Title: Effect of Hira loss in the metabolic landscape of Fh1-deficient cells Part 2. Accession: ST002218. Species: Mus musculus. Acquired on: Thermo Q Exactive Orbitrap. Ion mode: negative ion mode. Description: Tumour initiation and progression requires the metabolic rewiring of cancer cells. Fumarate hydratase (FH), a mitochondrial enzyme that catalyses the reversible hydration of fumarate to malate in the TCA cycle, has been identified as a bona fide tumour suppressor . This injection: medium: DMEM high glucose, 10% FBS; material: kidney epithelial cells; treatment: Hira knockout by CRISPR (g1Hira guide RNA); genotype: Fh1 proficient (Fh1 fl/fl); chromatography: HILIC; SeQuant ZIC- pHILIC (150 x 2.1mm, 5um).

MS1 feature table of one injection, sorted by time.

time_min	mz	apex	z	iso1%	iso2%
9.24	375.115	3.2e5	-	-	-
9.24	305.104	2.8e5	-	-	-
9.24	272.087	1.5e5	-	-	-
9.24	322.095	1.2e5	-	-	-
9.24	378.137	1.2e5	-	-	-
9.24	310.139	9.5e4	-	-	-
9.24	486.164	9.1e4	-	-	-
9.24	245.095	7.7e4	-	-	-
9.24	260.075	7.6e4	-	-	-
9.26	383.101	8.8e5	1	17	-
9.26	74.025	5.0e5	-	-	-
9.26	470.179	4.4e5	1	24	-
9.26	540.227	3.2e5	-	-	-
9.26	400.132	3.1e5	-	-	-
9.26	177.040	2.3e5	-	-	-
9.26	74.531	1.8e5	-	-	-
9.26	94.038	1.8e5	-	-	-
9.26	275.066	1.1e5	-	-	-
9.26	449.099	9.5e4	-	-	-
9.26	225.062	8.2e4	-	-	-
9.26	167.035	7.1e4	-	-	-
9.28	72.009	6.2e5	-	-	-
9.28	418.192	3.1e5	-	-	-
9.28	238.010	2.4e5	-	-	-
9.28	261.067	1.3e5	-	-	-
9.28	170.082	1.1e5	-	-	-
9.28	219.185	1.1e5	-	-	-
9.28	611.219	9.9e4	-	-	-
9.28	461.137	8.8e4	-	-	-
9.28	172.000	8.3e4	-	-	-
9.30	298.097	4.5e5	1	20	-
9.30	195.042	2.4e5	-	-	-
9.30	281.074	2.0e5	-	-	-
9.30	176.010	1.5e5	-	-	-
9.30	298.087	1.2e5	-	-	-
9.30	195.038	1.2e5	-	-	-
9.30	118.059	9.9e4	-	-	-
9.30	448.135	9.2e4	-	-	-
9.30	278.037	8.8e4	-	-	-
9.30	248.054	8.3e4	-	-	-
9.30	118.068	7.6e4	-	-	-
9.30	328.125	6.8e4	-	-	-
9.32	308.058	4.0e5	-	-	-
9.32	531.185	2.1e5	-	-	-
9.32	376.119	2.0e5	-	-	-
9.32	320.097	1.9e5	-	-	-
9.32	298.059	1.5e5	-	-	-
9.32	386.183	1.0e5	-	-	-
9.32	118.041	1.0e5	-	-	-
9.32	158.043	9.7e4	-	-	-
9.32	341.094	8.1e4	-	-	-
9.32	124.040	7.8e4	-	-	-
9.32	170.090	7.5e4	-	-	-
9.32	223.109	7.1e4	-	-	-
9.34	212.054	3.4e5	-	-	-
9.34	454.241	2.2e5	-	-	-
9.34	342.134	1.2e5	-	-	-
9.34	169.123	1.0e5	-	-	-
9.34	186.038	9.4e4	-	-	-
9.34	227.129	7.7e4	-	-	-
9.36	200.054	5.5e5	-	-	-
9.36	401.076	1.6e5	-	-	-
9.36	95.014	1.6e5	-	-	-
9.36	125.024	1.3e5	-	-	-
9.36	391.066	1.3e5	-	-	-
9.36	259.105	8.5e4	-	-	-
9.38	546.173	2.9e5	-	-	-
9.38	274.178	2.4e5	-	-	-
9.38	211.001	1.7e5	-	-	-
9.38	83.014	1.2e5	-	-	-
9.38	418.172	1.1e5	-	-	-
9.38	172.993	9.2e4	-	-	-
9.38	166.044	9.0e4	-	-	-
9.38	294.180	8.8e4	-	-	-
9.38	152.072	8.6e4	-	-	-
9.38	519.146	8.4e4	-	-	-
9.41	258.982	8.7e5	-	-	-
9.41	260.980	8.5e5	-	-	-
9.41	131.035	4.6e5	-	-	-
9.41	280.104	4.6e5	1	17	-
9.41	180.060	3.5e5	-	-	-
9.41	465.198	2.2e5	-	-	-
9.41	369.085	2.1e5	-	-	-
9.41	218.078	1.4e5	-	-	-
9.41	210.081	1.3e5	-	-	-
9.41	445.083	1.1e5	-	-	-
9.41	558.191	1.1e5	-	-	-
9.41	580.172	1.1e5	-	-	-
9.41	430.157	8.8e4	-	-	-
9.41	166.040	8.2e4	-	-	-
9.41	201.038	7.8e4	-	-	-
9.41	479.079	7.8e4	-	-	-
9.41	302.086	7.5e4	-	-	-
9.43	71.014	9.6e5	-	-	-
9.43	143.035	7.1e5	-	-	-
9.43	103.999	5.7e5	-	-	-
9.43	368.156	2.2e5	-	-	-
9.43	80.917	2.0e5	-	-	-
9.43	72.993	1.4e5	-	-	-
9.43	381.102	9.5e4	-	-	-
